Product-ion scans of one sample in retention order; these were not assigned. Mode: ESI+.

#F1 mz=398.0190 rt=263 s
112.120 8
114.058 19
114.092 12
115.083 10
137.059 17
141.073 20
149.021 10
149.028 16
152.061 11
153.054 10
154.096 9
168.066 7
169.138 8
171.053 8
180.068 8
192.147 19
213.097 10
221.058 9
221.130 11
235.150 12
249.050 13
278.170 10
285.141 15
298.860 11
307.196 10
311.004 11
312.036 11
316.176 11
318.110 11
334.278 11
349.093 18
352.167 8
353.168 14
357.022 100
357.036 21
358.012 15

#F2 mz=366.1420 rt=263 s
70.077 5
93.988 4
107.050 44
112.115 8
119.048 5
119.059 7
133.106 4
135.044 4
138.063 4
149.015 5
149.027 14
166.086 5
169.104 4
197.099 26
203.130 5
205.997 4
207.127 4
208.070 5
209.134 5
209.201 4
213.095 5
214.088 4
220.958 19
225.093 100
226.091 9
226.102 8
232.157 4
242.090 4
242.121 7
248.951 4
268.102 5
272.105 5
278.995 4
293.149 7
348.153 4
348.183 5

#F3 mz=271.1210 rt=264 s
74.060 27
84.083 94
107.055 32
109.069 27
113.125 68
119.039 31
122.055 28
135.040 36
135.046 53
144.103 69
144.111 76
145.110 32
148.051 51
161.017 31
168.046 30
169.066 51
170.050 28
172.995 33
175.140 28
189.005 94
189.077 32
190.124 68
191.012 44
200.154 43
211.061 36
211.101 36
213.072 100
213.082 85
214.131 32
214.158 33
225.056 29
227.101 73
229.049 31
230.138 34
241.149 35
243.062 35

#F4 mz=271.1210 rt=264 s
81.074 35
84.082 45
91.055 44
101.061 29
107.048 39
107.056 61
109.047 51
113.063 29
116.052 56
125.100 37
133.064 48
135.084 38
142.076 41
144.101 49
157.089 37
157.172 90
160.061 34
165.066 34
165.077 62
169.091 41
173.117 33
173.133 38
181.128 38
182.077 45
182.167 100
189.068 61
192.078 41
201.060 46
213.080 46
215.139 82
226.052 43
227.105 56
228.046 32
230.142 72
241.083 52
254.154 53

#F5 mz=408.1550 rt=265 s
107.052 3
118.063 2
119.058 6
126.051 1
126.139 2
139.067 2
146.061 100
147.046 3
147.056 2
147.067 5
165.077 1
178.088 50
179.075 5
179.092 3
183.079 2
185.103 3
196.099 21
213.092 21
214.099 3
225.096 3
229.084 1
239.071 2
244.084 2
245.111 2
247.088 1
253.090 2
257.025 1
259.086 2
285.130 2
305.135 3
325.084 2
349.209 5
362.185 1
363.169 3
363.193 1
394.073 1

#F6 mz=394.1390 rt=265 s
83.092 15
107.048 27
107.055 23
132.039 18
132.048 100
133.035 35
135.044 14
137.061 12
149.027 19
164.069 41
166.068 10
182.080 38
182.090 12
207.076 18
213.086 16
213.097 19
225.088 10
225.096 34
237.092 11
241.088 14
251.100 21
253.173 10
270.109 9
291.131 10
305.160 9
311.156 15
316.082 34
318.088 10
331.128 23
331.142 18
332.141 20
341.118 11
376.152 17
376.188 12
376.244 12
377.194 13

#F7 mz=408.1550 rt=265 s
84.085 2
112.113 5
115.085 2
118.067 3
119.049 2
146.059 100
146.066 52
147.041 7
147.063 14
160.029 3
178.088 63
179.072 3
179.089 5
196.097 29
205.102 2
210.034 2
213.093 31
214.093 7
225.094 7
226.094 4
231.072 3
247.103 3
253.090 3
261.032 2
263.063 2
284.135 2
331.144 3
332.144 3
337.205 4
337.221 10
349.226 6
363.176 4
373.139 2
390.203 2
390.254 2
392.216 2

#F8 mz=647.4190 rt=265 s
89.065 53
97.032 14
118.089 16
120.061 17
133.089 100
137.062 14
155.070 18
157.103 14
173.079 22
177.116 43
268.184 16
305.156 20
305.178 19
311.090 14
311.194 37
327.164 19
331.181 29
362.109 13
365.131 15
411.198 31
429.235 19
438.093 19
442.206 43
452.201 25
460.032 13
495.779 16
550.244 14
601.397 21
601.427 20
604.304 13
617.248 23
630.257 16
631.348 19
634.896 13

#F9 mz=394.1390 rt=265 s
107.051 100
107.061 25
112.118 32
119.046 12
132.041 43
132.051 17
132.064 11
133.027 15
135.043 16
136.076 9
137.069 10
147.041 14
149.021 37
164.070 20
165.059 11
165.074 21
170.119 13
171.127 11
182.086 32
193.000 10
197.099 15
207.066 54
213.091 13
213.100 14
225.092 28
229.121 17
233.080 13
236.057 18
251.071 15
253.150 10
331.127 32
331.141 23
338.327 11
363.122 9
376.187 28
376.197 9

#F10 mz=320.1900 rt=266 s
105.068 4
122.101 5
124.114 5
133.109 5
145.101 9
147.117 5
155.103 4
158.080 5
161.131 5
173.134 5
175.146 8
177.139 15
187.151 15
201.117 4
201.169 4
204.150 8
205.163 5
207.149 8
221.137 5
231.212 10
236.018 5
238.032 6
238.143 5
246.076 6
256.200 6
256.210 21
274.219 42
275.210 6
275.225 6
280.106 5
284.199 12
302.212 100
303.224 11
305.128 5
306.141 12
320.193 7

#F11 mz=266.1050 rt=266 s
70.051 5
77.043 5
83.084 5
85.042 15
85.046 6
99.049 7
103.042 5
103.050 35
103.055 12
117.074 4
119.062 4
126.055 5
137.986 4
139.006 9
140.020 5
140.110 5
145.075 5
149.027 24
156.897 6
167.092 7
169.084 8
184.073 16
184.081 14
184.092 4
184.139 10
185.085 4
185.131 100
188.128 5
191.035 4
206.164 4
209.057 5
209.124 10
209.196 4
223.139 6
229.063 5
248.181 6

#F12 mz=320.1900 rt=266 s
105.071 6
119.085 5
121.102 4
122.102 9
131.089 3
144.084 3
145.102 3
147.115 5
149.025 3
150.134 6
159.119 5
161.133 5
166.017 5
166.120 5
173.135 3
177.139 8
177.146 6
178.009 3
179.139 3
187.149 14
187.156 8
192.019 4
204.110 3
221.131 7
229.189 5
237.032 3
238.035 8
238.141 7
239.027 4
239.145 4
256.209 27
257.198 5
274.218 44
302.213 100
303.213 11
306.133 6

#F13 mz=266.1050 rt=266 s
66.985 5
85.001 5
85.043 23
93.057 5
103.050 79
105.029 4
119.074 4
120.023 7
121.029 12
133.047 5
139.007 23
140.103 9
140.109 15
143.086 6
149.027 31
150.024 8
153.018 7
153.032 5
158.117 6
184.072 28
184.083 25
185.032 4
185.083 4
185.130 100
186.868 4
194.093 5
195.101 5
205.085 4
209.051 29
224.086 5
225.056 10
233.154 6
248.150 5
251.132 5
252.082 5
253.109 4

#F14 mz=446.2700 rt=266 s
59.046 9
59.052 7
89.060 54
103.076 100
112.120 7
119.087 6
123.115 6
133.085 29
133.092 21
137.147 6
147.105 20
164.129 6
191.126 8
195.147 13
207.019 6
209.052 7
227.063 10
232.166 11
257.084 8
258.109 6
275.118 13
277.121 9
295.167 8
295.220 7
301.170 13
303.079 6
311.090 6
328.156 6
336.234 8
359.208 7
368.177 7
385.067 9
403.194 11
428.211 7
429.201 6
446.272 20

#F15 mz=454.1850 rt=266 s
81.066 10
96.051 9
104.108 9
109.036 9
110.105 10
114.060 12
122.101 10
129.011 8
132.065 10
144.062 9
176.107 36
194.120 31
199.096 9
207.065 37
212.127 100
212.136 64
213.141 41
224.132 11
227.062 21
263.142 10
264.169 10
273.112 8
283.063 9
305.142 35
336.186 9
400.165 32
400.188 31
401.177 10
401.195 8
418.186 31
419.126 11
419.201 21
436.204 25
436.227 9
437.210 12
454.181 25

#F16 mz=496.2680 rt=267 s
84.083 37
87.060 26
114.089 25
117.073 34
133.106 70
163.157 25
186.046 46
216.114 42
217.104 37
235.116 34
241.091 28
284.144 37
295.085 26
306.151 63
307.170 67
315.020 48
329.122 27
338.078 32
344.160 28
345.123 29
347.125 42
361.155 27
361.190 40
366.107 25
366.133 41
367.277 25
376.052 28
409.014 29
409.262 36
410.049 48
439.129 27
467.291 32
479.194 36
479.241 32
484.339 38
496.263 100

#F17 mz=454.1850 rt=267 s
104.106 11
107.047 8
107.054 9
110.096 10
127.076 6
135.008 8
140.113 36
155.982 6
176.107 23
176.116 14
194.119 9
207.067 29
212.123 26
212.132 100
230.135 16
230.146 10
247.152 9
252.102 10
252.188 9
265.145 7
278.117 7
305.145 57
306.167 11
317.660 13
355.226 9
372.108 10
397.197 12
400.181 83
401.186 15
412.235 7
418.181 20
418.195 12
419.211 7
436.196 36
437.196 33
437.212 15

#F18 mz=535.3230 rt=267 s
69.071 38
127.043 22
173.994 20
215.111 25
242.146 62
262.092 34
265.117 39
277.067 32
294.146 20
303.141 20
306.123 26
306.197 24
311.194 41
333.095 21
377.132 45
380.252 21
380.798 27
388.679 29
394.022 19
396.215 20
413.113 25
415.221 55
418.282 31
440.113 23
440.285 24
445.125 23
450.219 20
450.341 38
472.210 23
495.090 22
506.153 21
507.312 44
508.319 29
519.124 26
526.339 100
527.227 22

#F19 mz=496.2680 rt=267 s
105.070 36
127.072 100
135.082 75
137.105 36
165.018 34
192.068 44
195.120 49
228.159 60
229.099 44
266.147 40
277.094 41
279.203 36
285.202 47
287.200 37
304.103 37
313.115 36
331.129 47
338.139 42
343.198 34
346.158 55
353.196 66
356.153 37
361.129 36
379.166 34
389.814 47
390.209 47
400.135 62
405.119 42
416.113 97
445.778 36
448.203 36
451.280 58
460.782 53
466.296 37
469.211 51
479.427 36

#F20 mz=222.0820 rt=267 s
66.032 8
77.038 7
78.027 7
78.033 22
80.060 7
83.088 11
94.028 6
108.971 11
113.110 12
115.054 7
115.102 10
120.078 10
122.020 100
122.029 91
123.028 18
124.056 10
124.099 10
141.031 13
146.030 7
146.108 10
149.022 7
149.089 7
161.977 7
163.035 6
164.079 9
165.023 7
165.073 6
178.062 6
186.131 6
204.068 10
204.099 15
204.114 7
204.175 11
205.106 6
207.112 6
222.084 7

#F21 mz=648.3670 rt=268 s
87.045 17
101.068 44
133.087 100
133.096 40
177.111 42
177.117 20
195.120 22
195.130 19
221.141 20
239.142 22
239.155 26
267.187 23
299.173 34
306.024 23
335.175 26
349.185 29
397.061 22
437.119 19
445.131 26
476.277 28
525.279 19
530.224 19
542.138 23
554.329 17
566.909 23
588.244 31
589.238 23
608.057 21
609.348 20
619.358 17
621.340 25
631.267 17
631.321 19
631.359 47
632.364 26
639.855 23

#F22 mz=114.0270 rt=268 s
55.053 14
63.023 9
72.942 22
83.995 9
89.038 100
99.065 9

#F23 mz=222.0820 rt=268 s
78.038 4
93.074 10
93.990 5
96.056 8
96.942 3
102.035 4
102.046 9
106.958 6
111.053 3
122.025 100
122.086 4
123.022 14
124.052 3
125.051 14
130.062 6
130.071 5
131.092 4
134.100 4
139.047 3
140.037 3
146.065 4
149.017 4
154.069 8
158.101 3
163.042 8
163.115 4
168.059 3
176.073 4
178.075 4
186.059 4
189.085 9
194.987 3
198.122 4
204.106 10
204.118 6
220.115 4

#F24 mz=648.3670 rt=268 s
89.062 63
101.112 25
125.058 25
133.087 36
155.066 37
155.077 40
174.085 25
177.116 25
191.012 31
207.132 46
228.168 38
234.147 37
258.105 31
261.140 30
269.080 90
270.087 43
329.083 25
336.152 23
350.185 26
372.146 41
386.148 25
388.145 26
437.218 36
437.534 25
475.273 23
503.141 39
524.029 24
565.159 33
569.268 31
595.161 33
599.658 28
607.411 42
609.160 26
631.358 100
632.244 57
633.378 25

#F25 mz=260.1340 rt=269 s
77.040 6
91.054 8
102.059 9
103.062 8
112.115 6
118.050 7
118.067 47
136.112 23
136.122 27
136.934 8
137.059 8
137.065 8
137.121 7
146.033 39
146.042 33
146.062 11
147.061 12
147.068 11
149.981 9
160.075 12
161.061 96
161.095 7
162.054 15
163.058 18
178.086 100
178.096 39
178.117 10
179.092 9
179.101 7
188.081 6
199.144 6
211.128 7
214.123 7
230.118 8
232.109 10
242.190 8

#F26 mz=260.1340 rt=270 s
99.071 3
105.071 6
115.055 4
118.067 8
120.045 3
120.084 3
129.004 3
135.075 6
136.111 8
146.037 28
146.054 4
146.062 13
146.071 19
147.014 10
147.048 4
147.062 5
160.072 5
160.080 4
160.997 6
161.059 62
161.069 23
162.057 12
163.063 15
174.058 3
178.087 100
178.118 3
179.077 4
179.087 5
179.099 6
184.083 3
210.131 6
215.086 3
220.150 3
242.149 5
242.198 5
245.146 9

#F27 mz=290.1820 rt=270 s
75.032 10
81.046 7
106.069 9
108.054 8
110.980 13
112.082 13
113.957 7
114.095 11
120.065 6
129.023 6
135.080 100
152.117 6
159.021 6
161.062 8
162.026 6
162.126 8
163.994 7
168.064 6
174.100 8
183.081 16
184.094 9
186.073 7
190.122 39
191.869 6
192.142 6
193.016 7
197.062 25
205.168 7
208.123 10
208.138 50
209.138 31
220.069 6
249.111 13
254.187 8
257.154 6
272.206 7

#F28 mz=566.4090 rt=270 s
104.112 2
128.049 3
137.066 3
157.074 3
184.074 3
209.120 3
209.170 4
281.128 3
287.208 3
290.078 3
295.728 4
322.252 10
322.267 4
332.097 4
333.973 3
338.151 3
344.138 2
350.154 6
367.211 2
391.243 5
396.729 4
409.224 3
430.280 4
434.177 3
435.336 26
436.340 7
453.218 4
479.248 4
505.291 3
535.812 3
548.419 100
548.437 41
549.409 13
549.432 20
549.580 4
554.202 3

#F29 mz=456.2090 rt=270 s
112.114 4
114.093 3
119.052 4
142.121 5
146.086 4
178.086 22
205.108 9
207.066 3
213.103 13
219.135 5
235.128 3
241.151 5
260.166 100
260.181 20
261.161 9
261.174 5
261.186 9
262.076 3
263.083 7
275.710 8
278.078 4
308.112 4
314.117 4
326.136 5
326.300 5
339.112 3
357.126 3
361.145 4
365.094 4
385.181 5
400.218 4
409.291 4
411.087 4
420.254 4
438.299 3
440.047 4

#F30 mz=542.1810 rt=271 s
99.046 19
112.082 13
115.092 8
127.073 9
149.063 12
151.045 18
191.065 10
211.072 8
253.093 16
255.052 9
269.082 100
269.099 15
270.075 8
274.132 20
279.201 8
324.239 11
360.986 8
361.189 8
371.069 15
403.705 9
410.174 12
437.124 10
441.807 12
449.275 8
463.086 9
469.133 13
473.733 11
480.147 13
484.154 8
489.685 9
506.280 9
506.368 11
524.388 10
525.222 21
525.705 8
534.744 10

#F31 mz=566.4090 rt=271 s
87.057 4
142.105 3
154.118 3
177.214 4
209.150 3
209.171 3
233.048 4
291.066 5
322.241 4
331.107 3
341.248 3
341.261 3
343.302 7
349.240 6
380.102 3
394.227 6
424.142 4
429.181 3
435.306 4
435.335 7
435.351 12
436.314 5
436.327 4
445.048 4
468.100 4
478.284 4
488.021 3
502.107 3
524.212 4
530.297 3
548.356 3
548.422 100
549.419 24
549.446 3
550.421 3
560.095 3

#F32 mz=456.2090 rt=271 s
72.078 3
100.111 3
123.019 3
136.114 4
137.072 6
140.107 4
161.064 5
178.088 8
179.089 8
207.065 5
214.115 4
215.079 5
240.097 3
260.166 100
261.169 15
274.136 4
279.018 4
289.149 4
294.957 5
295.232 4
297.115 11
311.237 6
339.057 6
353.098 4
357.150 3
357.163 5
370.249 4
372.166 4
410.141 3
411.245 6
415.148 4
418.193 10
420.972 3
422.306 3
438.239 4
439.197 4

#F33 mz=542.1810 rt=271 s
70.067 28
116.084 11
150.090 8
196.167 12
214.145 20
215.159 8
217.109 9
245.115 14
251.092 12
264.090 10
265.108 10
269.079 100
270.082 20
279.132 15
302.995 13
323.115 8
354.154 11
355.152 21
356.248 8
378.225 9
392.123 11
393.182 13
403.137 12
411.278 8
412.679 9
419.726 9
436.146 8
438.151 14
448.332 8
464.690 12
470.196 9
471.151 11
480.144 18
489.035 16
498.175 12
500.326 8

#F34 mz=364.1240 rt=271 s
107.050 36
112.113 4
121.065 3
124.077 3
135.041 3
135.052 9
149.019 2
149.074 3
152.070 3
166.124 3
167.085 2
168.072 2
169.109 3
179.080 4
197.101 6
207.088 2
212.054 3
213.089 3
213.100 4
225.092 24
226.100 3
228.120 2
230.045 2
233.083 9
240.142 2
241.089 100
241.169 3
242.090 5
242.100 3
258.108 2
265.086 4
275.086 2
318.214 6
319.137 3
347.189 3
347.239 3

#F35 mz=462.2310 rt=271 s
93.078 39
110.031 61
112.108 38
114.075 25
114.092 83
143.078 34
144.101 39
172.060 23
234.134 25
235.118 27
259.137 28
267.104 26
269.097 38
279.156 23
282.100 23
283.112 27
300.185 29
301.075 50
302.085 25
313.129 33
317.181 35
317.197 49
318.216 39
336.154 28
337.217 27
341.178 72
343.690 29
405.150 30
417.131 23
419.223 38
433.194 35
433.340 32
437.065 27
445.161 75
457.411 30
462.225 100

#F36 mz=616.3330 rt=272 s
125.029 38
136.065 60
143.094 43
145.042 48
169.060 37
228.131 78
244.133 47
265.958 40
272.238 55
301.105 88
313.133 55
329.138 65
359.143 100
374.124 52
385.026 40
395.135 40
422.251 42
430.940 40
444.219 45
447.197 68
455.240 40
469.136 40
472.217 43
511.146 38
537.103 48
540.162 37
557.236 37
570.120 37
573.164 62
578.190 50
598.259 70
598.291 43
599.198 73
599.409 45
605.876 43

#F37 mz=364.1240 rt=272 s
72.089 4
107.051 60
108.053 4
119.050 3
127.073 4
135.042 4
135.048 8
136.054 4
149.026 8
152.073 12
169.105 6
197.099 9
197.107 4
198.106 4
204.994 4
213.091 17
221.080 5
225.086 6
225.095 22
226.094 7
233.087 4
239.074 6
241.087 100
242.092 7
259.061 4
263.113 4
265.065 4
283.088 4
284.155 4
284.181 4
324.102 4
324.260 3
336.227 5
337.204 4
337.216 6
346.241 5

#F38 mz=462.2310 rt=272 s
110.038 25
114.094 45
128.054 22
144.113 41
147.076 36
150.106 42
168.060 30
172.060 31
173.063 22
188.090 26
190.075 26
197.999 21
205.165 24
209.163 32
210.115 23
213.199 33
220.191 21
263.148 59
285.054 23
289.109 27
296.171 32
311.995 73
312.232 30
324.186 27
334.215 36
346.153 21
350.051 25
362.809 21
380.157 100
381.059 22
381.813 24
382.163 40
405.203 23
440.792 21
444.209 29
445.223 33

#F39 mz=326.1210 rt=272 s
55.056 27
94.069 31
109.993 49
112.117 44
113.110 77
114.093 33
118.054 35
121.094 40
130.065 96
131.075 23
132.063 23
132.077 38
133.036 23
135.041 23
147.056 24
156.101 30
162.102 29
170.103 58
184.130 23
184.136 44
192.100 29
213.069 35
216.043 23
219.119 38
221.073 29
221.119 49
225.090 34
227.049 38
244.100 100
244.145 32
245.095 40
262.212 24
268.117 45
268.185 57
284.076 34
285.099 35

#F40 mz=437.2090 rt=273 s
83.093 31
84.080 30
114.098 19
116.068 23
123.089 24
137.069 28
166.089 31
184.068 31
196.173 25
203.972 22
207.071 25
212.133 25
213.081 24
216.099 18
222.881 18
225.097 19
226.101 18
226.127 31
242.108 31
298.288 20
299.140 31
311.961 24
312.164 26
315.127 18
318.696 34
322.076 19
328.031 21
331.131 21
333.100 20
337.219 31
366.232 19
366.286 21
391.219 19
397.690 19
420.144 32
437.213 100

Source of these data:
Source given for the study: cover crops
Preparation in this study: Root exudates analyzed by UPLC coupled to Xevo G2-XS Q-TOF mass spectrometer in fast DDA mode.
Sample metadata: material: root exudate
Study: CoverCrop RootExudates LCMS/MS DDA
MassIVE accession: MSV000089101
